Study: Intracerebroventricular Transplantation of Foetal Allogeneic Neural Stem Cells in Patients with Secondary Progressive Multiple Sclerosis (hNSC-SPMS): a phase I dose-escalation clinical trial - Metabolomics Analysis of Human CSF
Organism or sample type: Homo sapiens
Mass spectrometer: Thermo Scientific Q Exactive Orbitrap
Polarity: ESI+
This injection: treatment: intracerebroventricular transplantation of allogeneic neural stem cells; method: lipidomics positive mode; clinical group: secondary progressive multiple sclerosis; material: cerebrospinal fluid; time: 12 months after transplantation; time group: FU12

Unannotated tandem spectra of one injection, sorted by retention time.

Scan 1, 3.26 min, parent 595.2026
552.8169 100
448.7447 85
341.3055 82
205.9634 76
120.0882 74
102.9758 99
85.9165 66
71.9651 72
59.0614 78

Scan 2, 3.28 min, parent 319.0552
209.2599 79
177.0857 92
120.0343 84
70.9850 100
68.0158 77

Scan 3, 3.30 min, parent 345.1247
285.2981 4
261.0305 100
243.0208 6
219.0211 6
200.0160 4
169.0011 3
82.0261 3

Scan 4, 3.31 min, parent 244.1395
221.1235 3
203.1138 3
184.0820 5
179.0763 77
179.0533 7
161.0658 95
161.0410 9
160.0455 31
142.0350 61
137.0295 64
124.0248 4
119.0191 100
101.9506 3
101.0089 8

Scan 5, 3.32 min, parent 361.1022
295.9778 17
277.0073 100
258.9973 30
230.1111 12

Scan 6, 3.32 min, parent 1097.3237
1003.8507 100
874.1262 85
263.9771 74
150.9165 67

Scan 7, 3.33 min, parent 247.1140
205.9883 100
205.0042 37
194.1573 31
182.0516 74
164.0398 32
164.0151 37
163.0202 63
145.0093 61
140.0042 80
124.0868 51
121.9938 62
104.9929 33

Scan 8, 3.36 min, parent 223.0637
223.0635 100
182.2070 12
138.9889 18
135.1174 12
112.0904 12
105.0706 14

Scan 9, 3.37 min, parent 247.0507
229.1946 16
205.9879 100
205.0709 18
205.0036 48
182.0515 61
182.0255 26
164.0392 28
164.0154 34
163.0201 47
140.0040 64
124.0871 55
121.9936 47
104.9929 32

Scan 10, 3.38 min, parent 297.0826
283.0299 100
281.0522 27
266.9994 20
256.2634 58
189.9869 9
182.1954 8
91.0578 19
89.0616 7
73.0479 11

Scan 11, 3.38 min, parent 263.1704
203.1128 4
179.0761 86
179.0516 19
161.0658 100
161.0399 28
160.9873 2
160.0452 3
137.0296 57
119.0192 90
101.9501 2
101.0089 8

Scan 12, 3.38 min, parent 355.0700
355.0702 23
285.0090 49
114.0078 11
91.0580 100
73.0476 16
63.9930 9

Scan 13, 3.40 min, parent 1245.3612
1138.3617 96
847.3055 83
734.3034 87
588.4039 100
359.3201 74
295.2971 76
226.0784 83
121.9681 70
102.0861 73

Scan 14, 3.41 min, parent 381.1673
381.1634 100
362.9657 75
312.1140 77
253.7147 68
215.8100 86
143.0853 72

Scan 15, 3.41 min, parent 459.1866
399.1651 100
251.3887 67
188.5680 73
185.0597 60
147.4063 63
76.6972 60
73.2537 61
70.6094 65
59.4291 59
56.4160 55
55.3211 63

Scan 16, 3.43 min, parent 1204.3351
896.7165 100
414.9464 74
302.0172 73
278.1516 87
275.1567 76
90.9917 67

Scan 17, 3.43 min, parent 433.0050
370.6726 92
160.0009 83
135.9844 100
112.9884 83
80.1086 83

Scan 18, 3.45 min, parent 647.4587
647.4539 100
581.1674 66
214.9700 60
193.2241 54
185.0475 52
85.8689 46
81.9587 46

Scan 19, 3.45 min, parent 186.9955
163.0191 21
140.0045 29
121.9932 22
104.9925 100
86.0293 15
73.9478 16
71.0867 17

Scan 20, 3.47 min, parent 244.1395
202.0923 3
184.0822 6
179.0762 66
179.0517 7
161.0658 88
161.0410 8
160.9877 2
160.0454 33
142.0349 58
137.9714 2
137.0296 67
124.0246 3
119.0192 100
101.0088 10

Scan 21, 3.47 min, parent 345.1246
315.7531 5
285.2975 7
261.0304 100
247.3418 7
232.6292 5
208.3357 5
129.3814 5
128.8016 6
111.2077 5
108.7989 7
98.5979 5
85.7851 5
85.4229 5
70.4628 5

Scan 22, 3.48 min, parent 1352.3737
1300.9886 79
924.9319 84
720.0629 79
358.8226 71
305.8570 77
300.2753 100
260.7270 88
133.9637 71

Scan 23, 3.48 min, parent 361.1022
277.0077 100
258.9988 43
169.8590 28
117.0118 23
95.8933 25

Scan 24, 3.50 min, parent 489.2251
489.2215 100
318.5565 65
167.5622 62
164.8948 62
144.6599 62
110.2177 52
98.1352 56
69.4079 63
62.7416 60
61.8476 59
54.4633 48

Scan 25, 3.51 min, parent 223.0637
223.0637 100
196.7274 14
71.4566 13
59.7862 11

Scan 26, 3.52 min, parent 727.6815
653.3386 58
391.3034 59
354.8033 53
354.4237 51
323.9662 57
321.1290 59
292.9774 54
220.9122 63
171.0130 100

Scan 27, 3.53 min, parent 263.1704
203.1127 5
198.0292 3
180.0178 3
179.9930 3
179.0761 88
179.0509 29
161.0658 100
161.0403 41
160.0443 4
143.0562 3
137.0295 64
119.0192 95
101.9503 4
101.0090 10

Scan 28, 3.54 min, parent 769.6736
611.7451 96
494.9559 97
212.6889 96
212.6069 98
210.4164 100
170.6674 95
149.6923 93
94.5033 83
79.2600 81
72.3253 82
60.4393 86
57.8924 85
54.3828 82

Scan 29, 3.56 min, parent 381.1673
381.1633 100
186.6625 58
117.5505 56
110.5600 58
108.0953 63
90.6617 52
88.8282 59
78.0433 61
68.1737 50
65.1404 52
63.2217 57

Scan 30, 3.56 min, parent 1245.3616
883.8570 100
746.2612 100
665.1948 92
554.1442 99
438.3558 84
392.6619 86
338.1870 99
197.0462 99
160.9980 81
160.0986 79
155.0673 90

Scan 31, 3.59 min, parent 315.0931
265.9368 68
225.0421 81
223.0646 100
148.9497 63

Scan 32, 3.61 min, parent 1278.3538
1251.5634 100
926.2186 79
205.9240 72
163.1304 67
158.9863 71

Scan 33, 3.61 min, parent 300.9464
277.0074 100
220.5845 88
198.2905 75
184.2511 73
109.9839 87
69.9823 66
67.1673 61
61.5275 73

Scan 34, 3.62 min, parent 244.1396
203.1123 5
184.0827 6
179.0761 76
179.0518 5
166.9102 4
161.0659 88
161.0412 6
160.0453 26
142.0350 66
137.0295 79
119.0191 100
101.0089 9
56.0578 3

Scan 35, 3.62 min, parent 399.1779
399.1758 100
207.2133 31
206.2128 31
187.2352 35
127.9280 30
119.8924 28

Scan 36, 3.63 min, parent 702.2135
669.8527 90
268.2679 81
221.1726 100
160.0369 82

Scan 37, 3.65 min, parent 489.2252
489.2223 100
449.1315 60
359.0305 80
318.3295 60
229.9973 66
111.9416 71
60.9417 46

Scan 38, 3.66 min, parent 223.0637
223.0633 100
207.0326 22
151.9807 14
80.9875 15
77.9149 13

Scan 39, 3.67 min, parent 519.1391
299.0630 100
167.0557 45
134.0759 32
78.9736 33

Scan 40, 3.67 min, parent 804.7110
130.0468 85
66.0547 100
58.9524 91
57.9321 77

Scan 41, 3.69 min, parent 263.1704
203.0624 3
179.0761 80
179.0515 26
161.0658 100
161.0398 45
160.0458 7
137.0296 55
132.1388 4
119.0192 90
101.9504 5
101.0090 7
70.0043 3
58.8893 3
57.9888 4

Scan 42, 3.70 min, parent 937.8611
526.0190 100
408.7638 81
303.0701 72
251.5592 97
110.7992 72
93.5879 69
81.5532 63
80.6569 68
76.4745 76
75.6025 72

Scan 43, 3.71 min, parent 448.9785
216.4060 59
149.4523 59
112.4651 66
101.8358 56
98.0436 62
92.1555 100
90.7937 55
59.6447 49
59.0613 69
57.1145 53
52.0656 62

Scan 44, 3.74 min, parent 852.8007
739.1385 100
524.9078 80
431.5942 82
114.4126 75
106.2220 80
102.6615 68
97.7280 70
80.0823 63
64.2111 62

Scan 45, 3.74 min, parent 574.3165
511.6574 86
485.2532 89
408.4353 86
299.1613 97
288.7704 84
197.1567 80
97.8889 94
91.0548 100
68.0099 87
62.0029 73

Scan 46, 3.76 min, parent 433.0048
186.9938 100
110.1152 87
100.7039 81
85.5543 77
85.5344 81
69.1766 88
68.1768 77
61.1960 82
59.7800 66

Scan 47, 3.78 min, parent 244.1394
179.0762 86
161.0658 92
161.0406 15
160.0451 36
142.0350 71
137.0297 73
132.8592 6
124.0250 10
119.0192 100
101.0091 10
100.0747 7
75.0452 6

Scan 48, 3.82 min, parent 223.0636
223.0650 100
165.1940 24
92.0690 18
66.0549 16
52.9258 15

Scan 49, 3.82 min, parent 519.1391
351.5415 83
299.0597 100
258.3351 75
139.6694 74
90.6070 65
73.9085 64
60.1318 61

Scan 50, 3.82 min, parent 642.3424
321.5134 100
162.7593 79
154.4436 98
139.6843 98
124.0225 87
116.7373 85
74.5232 82

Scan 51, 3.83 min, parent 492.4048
432.1046 100
148.2860 74
71.2800 78
62.8713 70
59.1260 73
54.6578 75

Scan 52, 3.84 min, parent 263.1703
221.1228 8
179.0757 73
179.0518 24
161.0658 85
161.0399 53
143.0546 6
137.0296 62
119.0193 100
108.9722 6
105.0174 6
96.0768 7
73.0488 6

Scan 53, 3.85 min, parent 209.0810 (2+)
167.0554 13
149.0234 26
135.0805 100
107.0495 6

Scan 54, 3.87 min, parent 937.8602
613.8312 91
341.4761 86
155.4356 100
146.9981 73
101.3808 92
94.9151 66
75.2998 67

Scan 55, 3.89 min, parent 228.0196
205.9875 100
205.0041 36
150.9968 28
103.0493 21
67.0914 18

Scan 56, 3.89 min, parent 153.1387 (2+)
153.1386 100
127.0081 1
124.0993 3
117.3695 1
107.4090 1
94.9745 1
93.3732 1
83.0611 2
66.7526 1
63.4541 1
60.2838 1
56.2396 1
50.7938 1

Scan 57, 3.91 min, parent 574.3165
327.9741 100
299.0537 90
287.9249 86
234.2629 79

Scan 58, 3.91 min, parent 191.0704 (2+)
167.0552 8
149.0233 100
147.0802 2
135.0805 28
121.0282 3
107.0491 4
86.7506 2

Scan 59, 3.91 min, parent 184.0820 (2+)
198.4521 7
179.0761 12
161.0656 10
160.0454 22
142.0347 47
137.0296 79
119.0192 100
106.3350 7
101.0092 12
86.0972 7
76.9552 7
75.9492 8
60.9302 6
54.9066 6

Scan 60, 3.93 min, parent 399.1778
399.1758 100
219.3306 33
145.6884 34
108.5277 32

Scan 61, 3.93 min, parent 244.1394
179.0763 71
176.8745 7
171.9668 7
161.0657 85
161.0424 7
160.0455 35
142.8551 7
142.0348 67
137.0296 77
119.0193 100
101.0088 12
66.0187 5

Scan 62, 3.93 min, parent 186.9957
155.4675 20
135.6114 18
133.5521 18
104.9928 100
82.8667 18
64.1906 19
62.8707 17
57.1063 15

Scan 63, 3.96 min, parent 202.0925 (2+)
178.0556 70
160.0454 100
142.0353 25
136.0461 9
119.0189 15
111.7817 8
102.0915 8
82.6318 7
74.1634 7

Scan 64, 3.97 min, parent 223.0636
223.0639 100
207.0331 23
129.3157 22
91.3096 18
86.9214 19
82.2201 17
66.1118 17

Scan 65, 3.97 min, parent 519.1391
339.4828 94
299.0614 100
279.4225 100
251.3331 85
149.2673 96
98.9055 83
91.8151 86
83.4977 79
74.3684 81
63.1213 69
54.8997 69
53.3091 80
52.4993 68

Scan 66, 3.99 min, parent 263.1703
184.9244 4
179.0762 85
179.0512 27
161.0659 100
161.0394 36
160.0455 8
137.0295 42
119.0191 94
101.0092 9
80.9178 4

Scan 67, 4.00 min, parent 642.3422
400.7657 100
135.0800 81
102.1298 84
54.0756 75

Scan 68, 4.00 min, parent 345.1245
310.8169 25
309.3297 22
285.2984 45
261.0295 100
250.0079 24
131.0964 22
97.0505 19
51.0570 18

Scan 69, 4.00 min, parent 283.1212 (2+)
227.0215 10
225.0428 100
223.0635 72
210.9501 4
142.9545 4
89.3231 5
84.6394 4
56.7303 3
53.9578 4

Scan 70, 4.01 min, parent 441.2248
441.2218 100
389.4198 49
295.6096 49
208.3993 54
191.2866 46
179.4574 47
176.5346 49
158.7922 43
108.7834 43
106.0386 45
104.8251 47
76.5356 46

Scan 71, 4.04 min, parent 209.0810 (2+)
167.0553 10
149.0234 22
135.0805 100
107.0494 7

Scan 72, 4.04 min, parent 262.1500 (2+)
200.9681 3
178.0559 62
168.6511 3
160.0454 100
142.0351 10
112.6584 3
96.1099 3
69.3458 3
51.6793 2
51.1069 2

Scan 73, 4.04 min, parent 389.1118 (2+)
412.1723 90
394.4778 77
334.2746 83
225.0442 100
224.6713 86
224.1725 80
91.2386 75
67.1389 68
59.0042 66
58.9786 61

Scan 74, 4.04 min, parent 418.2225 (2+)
244.8016 8
217.2205 7
209.1172 60
191.1067 100
173.0962 9
161.0972 7
135.0805 53
122.1661 6
117.0552 26
99.0064 6
87.6331 7
66.1931 7
60.5975 5
50.0860 5

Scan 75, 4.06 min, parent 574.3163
475.8157 100
139.2711 97
135.0801 92
101.9063 93
80.3157 90
59.3033 77

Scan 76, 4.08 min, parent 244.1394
179.0762 90
179.0527 11
161.0658 94
161.0409 9
160.0453 41
142.0351 70
137.0295 70
119.0192 100
101.0091 8
100.0973 5
73.0045 4
70.9398 4

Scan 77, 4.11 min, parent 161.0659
130.0083 96
76.9263 95
69.4028 100
61.3454 84
53.8216 84

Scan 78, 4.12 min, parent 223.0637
223.0637 100
218.9517 26
207.0310 32
184.4852 26
164.3857 32
142.3079 29
132.2448 33
131.4022 29
92.1613 30
66.7278 24
53.6239 24
50.4790 22

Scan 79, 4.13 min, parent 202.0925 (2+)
183.5649 5
179.0521 7
178.0559 71
160.0455 100
142.0348 25
136.0449 6
119.0195 9
115.1460 5
82.1080 5
80.3132 5
77.8952 5
74.0993 4

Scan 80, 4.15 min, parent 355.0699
307.9669 17
285.0094 42
176.0925 21
97.0161 17
91.0578 100

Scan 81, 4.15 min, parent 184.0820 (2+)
190.7128 5
179.0767 7
161.0658 13
161.0399 4
160.0451 22
145.0817 4
142.0349 40
137.0297 62
132.7972 4
127.6088 4
119.0191 100
101.1163 5
101.0086 5
100.1120 5

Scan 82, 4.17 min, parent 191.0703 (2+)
183.4026 2
167.0556 12
167.0338 4
149.0233 100
135.0804 28
122.2526 2
107.0495 6
57.0343 3

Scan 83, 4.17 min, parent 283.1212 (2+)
227.0224 9
225.0427 100
223.0632 50
166.2652 4
162.5843 4
109.1947 4
71.6634 4
66.1966 3
63.3467 4
54.2479 3
52.1878 3

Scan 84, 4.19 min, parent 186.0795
162.0437 39
144.0323 58
139.0271 100
130.9090 29
124.1399 33
121.0168 83
120.1591 26
94.1314 27

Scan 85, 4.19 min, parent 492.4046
174.3983 91
155.9516 100
101.0752 92
91.8291 89
66.8194 89
66.7054 92
59.5385 77
56.5554 91

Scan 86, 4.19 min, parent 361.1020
323.3966 57
277.0069 100
220.8360 59
216.0865 57
60.0302 48
58.0783 49
56.0501 44

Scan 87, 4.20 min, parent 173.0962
173.0961 100
137.3446 38
92.3716 37
72.2020 35
64.1399 34
50.2702 30

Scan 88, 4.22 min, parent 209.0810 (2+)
167.0554 10
149.0234 23
135.0805 100
107.0497 7

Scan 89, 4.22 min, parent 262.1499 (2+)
204.0338 3
202.0928 3
178.0916 4
178.0559 57
160.0454 100
150.0274 3
149.7892 3
142.0351 11
136.5555 2
126.0803 3
112.6544 3
111.1237 3
101.7510 2
82.9548 2

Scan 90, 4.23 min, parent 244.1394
236.1315 3
179.0763 70
179.0521 4
178.9968 4
161.0659 75
161.0409 6
160.0455 30
142.0349 66
137.0294 78
126.0772 3
119.0192 100
104.9167 3
101.9498 4
101.0087 10

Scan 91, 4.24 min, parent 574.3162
440.4960 100
144.0071 83
103.8585 76
80.0423 71
76.0678 74
63.9057 65
51.9388 64
51.9044 56
